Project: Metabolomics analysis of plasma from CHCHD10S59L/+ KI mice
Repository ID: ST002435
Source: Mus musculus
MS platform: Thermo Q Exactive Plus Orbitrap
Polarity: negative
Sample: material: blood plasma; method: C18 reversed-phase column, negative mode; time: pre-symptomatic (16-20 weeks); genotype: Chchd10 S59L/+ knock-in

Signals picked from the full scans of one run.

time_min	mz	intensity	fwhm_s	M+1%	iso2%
0.77	764.809	1.2e6	4	50	-
0.78	772.796	5.0e6	4	22	24
0.78	196.946	4.8e6	4	-	-
0.78	720.782	3.0e6	4	17	28
0.78	652.795	2.8e6	4	17	37
0.78	584.807	2.4e6	3	11	29
0.78	798.803	1.4e6	4	53	-
0.79	172.022	1.2e6	3	-	-
0.80	349.025	1.8e6	2	10	-
0.80	281.037	1.7e6	2	-	-
0.80	432.986	1.2e6	2	13	-
0.80	213.049	8.2e6	3	6	-
0.80	186.038	3.1e6	3	6	-
0.81	327.970	1.5e6	3	8	-
0.81	191.994	4.2e6	3	4	5
0.81	59.012	2.2e6	1	-	-
0.82	293.050	2.2e6	3	10	-
0.83	71.012	2.3e7	3	-	-
0.83	101.023	2.2e7	3	4	-
0.83	143.034	1.6e7	3	7	1
0.83	131.034	7.4e6	3	6	-
0.83	198.049	2.6e6	2	5	-
0.83	322.914	1.4e6	3	-	-
0.84	179.055	2.2e8	3	6	1
0.84	225.061	1.0e8	3	8	2
0.84	89.023	6.5e7	3	4	1
0.84	119.034	3.6e7	3	4	-
0.84	161.045	3.4e7	3	7	1
0.84	113.023	2.6e7	3	6	1
0.84	149.045	6.1e6	3	7	-
0.84	87.007	5.0e6	3	4	-
0.84	59.012	4.8e6	2	3	-
0.84	130.061	1.9e6	2	-	-
0.84	85.028	3.2e6	3	6	-
0.84	181.071	2.7e6	2	6	-
0.84	254.927	2.4e6	3	-	-
0.84	242.080	1.6e6	5	-	-
0.84	270.901	1.2e6	3	-	-
0.85	302.102	5.5e6	3	10	-
0.85	310.126	2.3e6	2	-	-
0.85	174.088	2.2e6	3	9	-
0.85	359.120	1.6e6	3	15	-
0.85	95.013	1.5e6	3	-	-
0.85	177.040	1.4e6	3	-	-
0.85	412.032	1.4e6	2	21	-
0.85	145.061	1.9e7	4	7	-
0.85	118.050	7.7e6	3	-	-
0.85	154.011	7.3e6	2	4	-
0.85	298.115	5.5e6	3	13	-
0.85	221.999	2.9e6	2	9	-
0.85	164.038	2.8e6	2	-	-
0.85	157.061	2.7e6	3	-	-
0.85	207.051	2.0e6	3	12	-
0.85	104.034	1.5e6	5	-	-
0.85	125.023	1.4e6	3	-	-
0.85	237.974	1.2e6	2	-	-
0.85	124.006	4.6e7	3	2	4
0.85	164.956	9.0e6	2	-	-
0.85	157.036	6.4e6	2	5	-
0.85	325.126	5.4e6	2	11	-
0.85	337.126	4.6e6	2	12	-
0.85	344.103	2.9e6	2	15	-
0.85	72.992	2.7e6	3	-	-
0.85	304.071	2.2e6	2	7	-
0.85	131.082	1.8e6	3	-	-
0.85	307.115	1.6e6	2	-	-
0.85	232.944	1.3e6	3	-	-
0.85	269.088	1.2e6	2	-	-
0.85	180.930	1.2e6	2	-	-
0.86	132.029	5.0e7	2	4	1
0.86	195.051	4.3e7	2	6	1
0.86	135.029	3.2e7	1	4	1
0.86	367.106	1.6e7	1	12	3
0.86	165.040	9.2e6	2	6	-
0.86	193.035	9.0e6	3	7	-
0.86	366.109	4.9e6	1	-	-
0.86	264.041	3.7e6	2	7	-
0.86	88.039	3.2e6	2	-	-
0.86	146.045	2.7e6	3	-	-
0.86	253.057	1.7e6	1	-	-
0.86	273.972	1.7e6	2	-	-
0.86	75.007	1.6e6	3	-	-
0.86	286.061	1.5e6	2	-	-
0.86	160.061	1.3e6	1	-	-
0.86	116.927	2.8e7	2	-	-
0.86	78.958	1.1e7	1	-	-
0.86	117.928	2.8e6	2	8	-
0.86	115.920	2.6e6	3	-	-
0.86	354.073	2.6e6	2	-	-
0.86	284.916	2.3e6	1	-	-
0.86	175.047	1.7e6	2	-	-
0.86	312.094	1.5e6	2	-	-
0.86	114.933	1.2e6	2	-	-
0.86	102.956	1.2e6	2	-	-
0.86	315.094	1.1e6	2	-	-
0.87	215.033	2.5e8	2	6	33
0.87	96.968	7.9e7	2	-	-
0.87	277.033	6.1e7	1	6	2
0.87	336.888	6.0e6	1	-	-
0.87	198.917	3.1e6	2	-	-
0.87	396.992	2.9e6	2	-	-
0.87	251.989	2.9e6	2	-	-
0.87	196.894	2.3e6	1	-	-
0.87	456.847	1.5e6	1	-	-
0.87	243.966	1.3e6	2	-	-
0.87	333.060	1.1e6	2	-	-
0.87	216.928	1.7e7	2	-	-
0.87	194.946	1.1e7	1	-	-
0.87	176.935	7.9e6	2	-	-
0.87	232.902	4.1e6	2	-	-
0.87	314.906	3.8e6	1	-	-
0.87	352.862	2.9e6	1	-	-
0.87	274.888	2.9e6	1	-	-
0.87	259.809	1.6e6	2	-	-
0.87	292.073	1.6e6	2	-	-
0.87	434.865	1.5e6	1	-	-
0.87	330.880	1.4e6	1	-	-
0.87	472.821	1.4e6	1	-	-
0.88	154.927	1.6e7	2	-	-
0.88	160.841	9.4e6	6	-	-
0.88	162.838	8.8e6	6	-	-
0.88	156.924	6.1e6	2	-	-
0.88	278.982	5.9e6	2	9	-
0.88	170.901	4.1e6	2	-	-
0.88	164.835	2.9e6	5	-	-
0.88	383.101	2.2e6	1	-	-
0.88	323.080	2.0e6	2	10	-
0.88	212.887	1.8e6	2	-	-
0.88	303.921	1.6e6	2	-	-
0.88	199.969	1.6e6	2	-	-
0.88	290.861	1.4e6	1	-	-
0.88	257.811	1.4e6	2	-	-
0.88	136.917	1.3e6	2	-	-
0.88	172.899	1.3e6	2	-	-
0.88	197.022	1.8e6	10	-	-
0.88	150.886	1.1e6	2	-	-
0.89	92.927	1.7e7	4	-	-
0.89	94.924	1.2e7	4	-	-
0.89	108.901	5.8e6	4	-	-
0.89	110.898	3.9e6	4	-	-
0.89	96.921	2.1e6	4	-	-
0.90	269.055	2.4e6	2	9	36
0.91	233.078	4.8e6	5	10	-
0.91	105.018	2.0e6	3	-	-
0.92	199.037	3.8e6	2	7	33
0.92	173.092	2.3e6	2	9	-
0.93	196.811	1.8e6	11	-	-
0.93	197.808	1.2e8	11	2	51
0.93	195.811	9.4e7	11	-	-
0.93	201.802	1.4e7	11	-	-
0.93	193.815	5.1e6	11	-	-
0.93	207.836	4.9e6	10	-	-
0.93	203.799	1.1e6	11	-	-
0.94	253.023	3.8e6	2	7	6
0.94	321.967	1.4e6	5	-	-
0.94	215.067	9.2e7	2	9	1
0.94	237.049	8.3e6	2	9	-
0.94	314.993	4.1e6	1	12	-
0.94	313.045	7.2e6	1	10	-
0.94	335.027	3.6e6	2	8	-
0.95	96.968	4.4e7	2	-	-
0.95	203.067	6.3e6	2	8	-
0.95	78.958	5.6e6	2	-	-
0.95	194.946	5.1e6	2	-	-
0.95	176.935	3.9e6	1	-	-
0.95	216.928	3.4e6	2	-	-
0.95	134.942	2.5e6	2	-	-
0.95	196.894	2.3e6	1	-	-
0.95	221.834	2.1e6	2	-	-
0.95	156.924	2.1e6	2	-	-
0.95	259.809	1.9e6	2	-	-
0.95	257.811	1.9e6	2	-	-
0.95	199.969	1.8e6	2	-	-
0.95	171.006	1.5e6	8	-	-
0.95	232.902	1.3e6	1	-	-
0.95	223.831	1.3e6	2	-	-
0.95	132.945	7.4e6	2	-	-
0.95	155.865	2.7e6	13	-	-
0.96	153.868	3.5e6	16	-	-
0.96	180.841	4.0e6	2	-	-
0.96	178.843	3.7e6	2	-	-
0.98	261.073	3.2e6	15	12	-
0.99	80.915	1.6e6	6	-	-
0.99	174.839	3.2e6	9	-	-
0.99	172.842	3.1e6	9	-	-
0.99	78.918	1.4e6	10	-	-
1.01	209.808	1.9e6	6	-	-
1.02	241.758	1.2e7	6	-	-
1.02	243.755	7.4e6	6	-	-
1.02	239.760	6.2e6	6	-	-
1.02	245.753	2.2e6	6	-	-
1.02	207.811	1.4e6	6	-	-
1.03	119.034	1.9e6	8	5	-
1.03	205.839	5.1e6	10	-	-
1.03	162.842	1.5e6	10	-	-
1.03	157.862	1.4e6	10	-	-
1.03	122.893	1.1e6	2	-	-
1.03	61.987	2.9e6	5	-	-
1.03	209.833	1.7e6	10	-	-
1.03	215.868	1.4e6	4	-	-
1.03	164.839	1.3e6	11	-	-
1.03	152.995	1.1e6	4	-	-
1.06	313.066	1.1e7	4	-	-
1.06	329.040	3.6e6	3	11	7
1.07	133.013	4.1e6	6	-	-
1.08	134.894	9.6e7	6	-	-
1.08	136.891	3.1e7	6	-	-
1.08	233.078	9.1e6	6	9	-
1.08	191.019	4.7e6	4	8	-
1.08	132.899	4.7e6	6	-	-
1.08	347.004	2.2e6	8	-	-
1.08	99.924	1.2e6	3	-	-
1.08	135.894	1.0e7	3	8	33
1.08	621.131	2.5e6	6	35	14
1.09	605.157	8.6e6	7	21	-
1.09	672.064	1.2e6	5	34	34
1.10	389.062	2.0e6	10	-	-
1.13	417.083	2.1e6	6	15	-
1.13	658.069	2.1e6	8	-	-
1.14	229.048	1.9e6	5	-	-
1.14	477.077	1.3e6	7	19	-
1.14	343.995	1.5e8	30	11	2
1.14	115.920	1.2e7	21	-	-
1.14	342.000	9.9e6	29	-	-
1.14	152.001	3.7e6	10	-	-
1.14	99.924	1.5e6	2	-	-
1.14	124.990	1.3e6	12	-	-
1.15	444.094	3.1e6	10	-	-
1.15	389.015	2.0e6	16	-	-
1.15	578.081	1.6e6	23	-	-
1.16	688.998	4.0e6	11	28	-
1.16	144.923	1.7e6	9	-	-
1.16	239.077	1.5e6	5	-	-
1.16	116.920	1.3e6	30	-	-
1.16	99.924	1.1e6	2	-	-
1.16	343.004	1.2e6	8	-	-
1.17	291.215	1.1e6	5	-	-
1.18	160.024	1.6e6	6	-	-
1.18	132.922	1.6e6	9	-	-
1.19	636.087	1.9e7	23	-	-
1.19	391.009	2.8e7	20	-	-
1.22	290.952	1.5e6	5	-	-
1.22	187.041	2.5e6	6	-	-
1.22	99.925	2.5e6	5	-	-
1.22	91.027	1.9e6	5	-	-
1.22	221.012	1.7e6	5	-	-
1.24	243.968	4.7e6	4	-	-
1.24	291.216	1.3e6	6	-	-
1.24	89.023	3.1e8	5	3	-
1.24	637.090	5.9e6	22	29	-
1.25	583.175	2.7e7	16	-	-
1.26	634.091	1.4e6	22	-	-
1.26	112.984	2.1e6	17	-	-
1.27	188.949	1.6e6	5	-	-
1.28	291.084	1.1e9	20	-	-
1.28	584.178	6.9e6	17	-	-
1.28	273.073	3.4e6	16	14	-
1.28	247.094	3.3e6	16	-	-
1.28	294.092	2.0e6	17	-	-
1.28	159.113	1.2e6	11	-	-
1.29	403.067	1.3e6	9	-	-
1.30	292.087	1.1e8	20	16	-
1.30	392.011	5.4e6	19	-	-
1.30	96.959	1.6e6	6	-	-
1.31	147.029	1.1e6	4	-	-
1.32	459.113	2.3e6	4	-	-
1.32	167.020	1.8e6	5	-	-
1.32	585.181	1.6e6	16	-	-
1.32	291.213	1.4e6	4	-	-
1.33	639.095	2.3e6	22	-	-
1.33	132.922	1.7e6	7	-	-
1.34	87.007	1.3e6	9	-	-
1.34	290.953	1.2e6	4	-	-
1.36	340.001	1.4e6	26	22	-
1.36	96.959	2.5e6	4	-	-
1.40	191.019	1.1e8	7	6	1
1.40	96.959	3.3e6	1	-	-
1.40	87.007	2.6e6	4	-	-
1.40	111.008	1.1e7	7	6	-
1.40	75.007	1.6e6	443	-	-
1.42	87.007	2.4e6	4	-	-
1.43	173.008	1.2e6	7	-	-
1.43	389.051	7.2e6	13	-	-
1.45	346.056	1.5e6	6	12	-
1.48	180.066	3.3e6	3	9	-
1.49	115.920	8.5e6	9	-	-
1.49	157.900	1.6e6	7	-	-
1.49	645.089	1.4e6	12	-	-
1.50	96.968	1.1e6	48	-	-
1.51	166.017	2.2e6	10	-	-
1.52	352.997	1.0e7	6	10	56
1.54	356.993	3.8e6	6	12	4
1.56	170.833	1.9e6	7	8	-
1.56	285.990	2.3e6	34	-	-
1.56	168.836	1.3e6	7	-	-
1.57	145.013	1.4e6	9	9	-
1.59	353.011	1.7e6	21	15	-
1.61	288.877	2.3e6	4	7	96
1.62	128.034	3.3e7	6	5	-
1.62	151.025	5.8e6	4	6	-
1.65	254.982	1.6e6	7	-	-
1.65	117.018	1.8e7	4	5	1
1.65	73.028	1.3e6	4	4	-
1.70	369.006	8.1e6	27	14	7
1.71	197.808	9.1e6	14	2	47
1.71	195.811	7.3e6	14	-	-
1.77	207.836	1.5e6	12	-	-
1.80	205.839	1.6e6	12	-	-
1.85	243.062	3.1e6	5	12	-
1.91	227.905	4.0e6	5	-	-
1.92	247.963	3.7e6	5	7	2
1.92	229.902	2.6e6	5	4	17
1.93	253.919	1.8e6	5	-	-
1.93	259.999	1.4e6	3	-	-
1.93	103.039	1.7e7	4	-	-
2.06	247.963	1.2e6	4	8	-
2.31	103.039	8.7e6	8	5	1
2.39	96.959	7.2e7	54	0	5
2.39	241.883	3.3e6	56	-	-
2.51	292.141	1.3e6	13	-	-
2.94	131.034	1.4e6	6	-	-
3.37	164.071	5.8e6	5	10	-
4.05	207.931	3.1e6	379	-	-
4.17	235.926	4.2e6	415	4	-
4.45	144.066	1.1e6	6	-	-
4.99	326.125	1.2e6	5	17	2
5.14	241.083	1.3e6	3	12	2
5.26	203.082	9.6e6	3	11	-
5.27	271.071	1.5e6	3	12	-
5.33	194.046	2.4e6	4	9	-
5.42	117.055	8.1e6	8	6	-
5.63	158.082	1.3e6	3	8	-
5.66	218.103	4.8e6	3	10	1
5.77	202.108	1.6e6	3	11	-
5.81	144.066	3.9e6	4	6	-
5.90	115.039	2.4e6	11	6	-
5.92	200.092	1.3e6	3	9	-
5.96	137.024	1.8e6	4	9	-
6.03	181.050	3.8e6	4	9	1
6.19	208.061	1.7e6	3	13	-
6.29	145.050	5.8e6	61	-	-
6.50	259.130	1.3e6	4	13	-
6.58	158.082	2.5e6	4	8	-
6.78	138.055	4.7e6	3	7	-
6.89	216.981	3.2e6	8	-	-
6.90	121.028	5.2e6	4	8	1
7.07	188.986	1.3e6	10	-	-
7.11	246.039	4.1e6	4	11	1
7.11	178.050	5.3e7	4	10	-
7.12	134.060	3.1e6	4	10	-
7.14	200.093	2.4e6	8	-	-
7.31	172.097	2.5e7	3	8	1
7.31	240.085	1.8e6	3	9	-
7.48	230.997	1.6e6	6	9	5
7.55	159.066	4.3e6	24	7	-
7.64	172.040	7.5e6	4	11	1
7.76	327.073	1.6e6	4	17	3
7.77	192.066	1.6e6	4	11	-
7.84	222.026	1.8e6	4	8	9
7.90	158.082	4.0e6	4	-	-
7.92	172.991	3.1e6	9	6	1
7.94	290.035	1.1e6	4	11	5
8.01	131.070	3.0e6	9	7	-
8.06	287.162	1.9e6	3	14	2
8.09	290.173	3.1e6	5	13	2
8.12	158.081	7.7e6	4	8	1
8.16	212.002	6.8e6	9	8	4
8.22	216.124	1.5e6	5	11	-
8.26	261.008	6.5e6	5	9	5
8.29	293.118	3.2e6	4	11	1
8.37	241.120	4.7e6	3	12	1
8.41	129.055	1.4e6	6	6	-
8.45	221.947	2.0e6	147	-	-
8.48	174.955	5.4e6	138	-	-
8.53	192.066	5.2e6	4	10	-
8.53	208.061	2.2e6	4	11	-
8.54	245.013	1.4e6	5	12	-
8.55	172.097	3.6e6	4	8	-
8.63	115.920	1.4e7	117	-	-
8.63	231.077	3.1e6	3	13	-
8.63	208.095	2.6e6	5	13	-
8.63	377.136	1.3e6	3	17	-
8.64	254.101	3.6e7	5	-	-
8.64	286.039	2.4e7	3	10	2
8.64	125.096	1.4e7	4	8	-
8.64	374.238	3.7e6	3	14	-
8.64	134.894	2.0e6	3	-	-
8.64	456.158	2.1e6	3	31	-
8.64	659.274	1.2e6	3	43	-
8.64	270.075	1.2e6	5	-	-
8.64	186.113	1.2e9	4	10	1
8.64	222.090	6.6e6	3	12	33
8.64	168.102	1.4e6	3	-	-
8.64	284.045	1.3e6	3	-	-
8.65	395.217	2.3e7	3	18	3
8.65	373.235	1.6e7	3	-	-
8.65	115.920	1.6e7	2	-	-
8.65	187.110	3.5e6	2	-	-
8.65	142.123	2.7e6	3	-	-
8.65	204.066	2.3e6	5	-	-
